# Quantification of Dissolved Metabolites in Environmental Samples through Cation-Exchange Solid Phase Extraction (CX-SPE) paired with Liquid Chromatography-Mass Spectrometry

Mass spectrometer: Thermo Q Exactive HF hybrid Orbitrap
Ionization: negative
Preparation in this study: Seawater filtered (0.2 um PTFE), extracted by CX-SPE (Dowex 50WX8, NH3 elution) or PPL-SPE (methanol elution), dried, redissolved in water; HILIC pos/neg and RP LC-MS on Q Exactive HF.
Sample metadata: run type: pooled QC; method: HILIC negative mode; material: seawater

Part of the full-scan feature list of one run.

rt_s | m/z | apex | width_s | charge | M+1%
1127 | 105.045 | 6.0e5 | 54 | - | -
1128 | 61.987 | 1.2e6 | 11 | - | -
1132 | 122.035 | 7.1e5 | 68 | - | -
1132 | 82.040 | 7.0e5 | 93 | - | -
1135 | 61.987 | 1.4e6 | 22 | - | -
1150 | 94.992 | 1.4e6 | 373 | - | -
1159 | 61.987 | 1.2e6 | 6 | - | -
1159 | 80.964 | 6.2e5 | 41 | - | -
1161 | 120.056 | 7.8e5 | 115 | - | -
1165 | 100.985 | 5.2e5 | 137 | - | -
1165 | 158.007 | 4.7e5 | 594 | - | -
1171 | 204.989 | 3.5e5 | 15 | 2 | 18
1172 | 95.979 | 5.0e5 | 166 | - | -
1175 | 105.045 | 6.4e5 | 31 | - | -
1183 | 61.987 | 1.2e6 | 17 | - | -
1191 | 105.045 | 6.6e5 | 22 | - | -
1199 | 61.987 | 1.2e6 | 8 | - | -
1203 | 105.045 | 8.2e5 | 54 | - | -
1203 | 90.009 | 4.9e5 | 73 | - | -
1205 | 61.987 | 1.1e6 | 8 | - | -
1211 | 61.987 | 1.3e6 | 11 | - | -
1212 | 95.979 | 4.6e5 | 85 | - | -
1220 | 135.944 | 3.8e5 | 204 | - | -
1221 | 61.987 | 1.1e6 | 5 | - | -
1225 | 228.932 | 3.9e5 | 382 | - | -
1235 | 130.040 | 7.1e5 | 169 | - | -
1235 | 81.045 | 6.9e5 | 95 | - | -
1236 | 134.035 | 8.4e5 | 157 | - | -
1244 | 61.987 | 1.2e6 | 12 | - | -
1244 | 61.001 | 4.0e5 | 17 | - | -
1247 | 96.976 | 3.5e5 | 194 | - | -
1268 | 61.987 | 1.1e6 | 10 | - | -
1278 | 61.987 | 1.2e6 | 6 | - | -
1284 | 100.985 | 5.1e5 | 17 | - | -
1285 | 61.001 | 4.2e5 | 16 | - | -
1287 | 80.964 | 7.7e5 | 112 | - | -
1287 | 157.015 | 6.8e5 | 713 | - | -
1287 | 162.959 | 4.2e5 | 383 | - | -
1288 | 61.987 | 1.1e6 | 10 | - | -
1288 | 120.056 | 8.9e5 | 122 | - | -
1288 | 81.045 | 7.9e5 | 52 | - | -
1288 | 66.009 | 7.4e5 | 8 | - | -
1288 | 82.040 | 7.1e5 | 84 | - | -
1288 | 175.062 | 5.3e5 | 140 | - | -
1288 | 149.046 | 3.9e5 | 126 | 1 | 9
1289 | 106.040 | 9.7e6 | 151 | 1 | 6
1289 | 107.035 | 3.5e6 | 142 | 1 | 5
1289 | 83.024 | 3.4e6 | 98 | 1 | 4
1289 | 109.040 | 3.3e6 | 98 | - | -
1289 | 91.029 | 1.9e6 | 147 | 1 | 6
1289 | 132.056 | 1.8e6 | 153 | 1 | 8
1289 | 68.013 | 1.4e6 | 49 | - | -
1289 | 145.051 | 1.4e6 | 73 | 1 | 9
1289 | 148.051 | 1.1e6 | 73 | 1 | 7
1289 | 136.051 | 1.1e6 | 126 | 1 | 6
1289 | 122.035 | 1.0e6 | 71 | 1 | 7
1289 | 92.024 | 1.0e6 | 72 | 1 | 5
1289 | 134.035 | 9.1e5 | 21 | 1 | 6
1289 | 163.062 | 9.0e5 | 142 | - | -
1289 | 82.029 | 8.9e5 | 98 | 1 | 5
1289 | 131.035 | 8.9e5 | 142 | - | -
1289 | 105.045 | 7.7e5 | 37 | - | -
1289 | 107.024 | 7.5e5 | 36 | - | -
1289 | 86.024 | 6.8e5 | 98 | - | -
1289 | 150.066 | 6.5e5 | 148 | - | -
1289 | 130.040 | 6.4e5 | 22 | - | -
1289 | 157.051 | 6.4e5 | 126 | - | -
1289 | 95.024 | 6.3e5 | 98 | 1 | 4
1289 | 110.035 | 6.0e5 | 16 | - | -
1289 | 123.055 | 5.9e5 | 151 | - | -
1289 | 124.051 | 5.6e5 | 71 | 1 | 6
1289 | 159.067 | 5.5e5 | 71 | - | -
1289 | 133.051 | 5.5e5 | 147 | - | -
1289 | 108.019 | 4.9e5 | 72 | - | -
1289 | 121.040 | 4.7e5 | 99 | - | -
1289 | 98.024 | 4.5e5 | 86 | - | -
1289 | 125.035 | 4.4e5 | 71 | - | -
1289 | 162.067 | 4.3e5 | 111 | - | -
1289 | 147.067 | 4.2e5 | 150 | 1 | 9
1289 | 189.078 | 4.2e5 | 97 | 1 | 9
1289 | 97.040 | 4.1e5 | 71 | - | -
1289 | 138.066 | 3.8e5 | 138 | - | -
1289 | 111.055 | 3.6e5 | 72 | - | -
1289 | 137.035 | 3.5e5 | 72 | - | -
1289 | 111.019 | 3.5e5 | 32 | - | -
1290 | 156.012 | 9.7e6 | 750 | - | -
1290 | 121.051 | 8.5e5 | 200 | 1 | 6
1290 | 118.040 | 7.4e5 | 143 | - | -
1290 | 171.067 | 5.7e5 | 150 | - | -
1290 | 95.979 | 4.6e5 | 20 | - | -
1290 | 186.078 | 4.1e5 | 198 | - | -
1294 | 66.009 | 5.7e5 | 4 | - | -
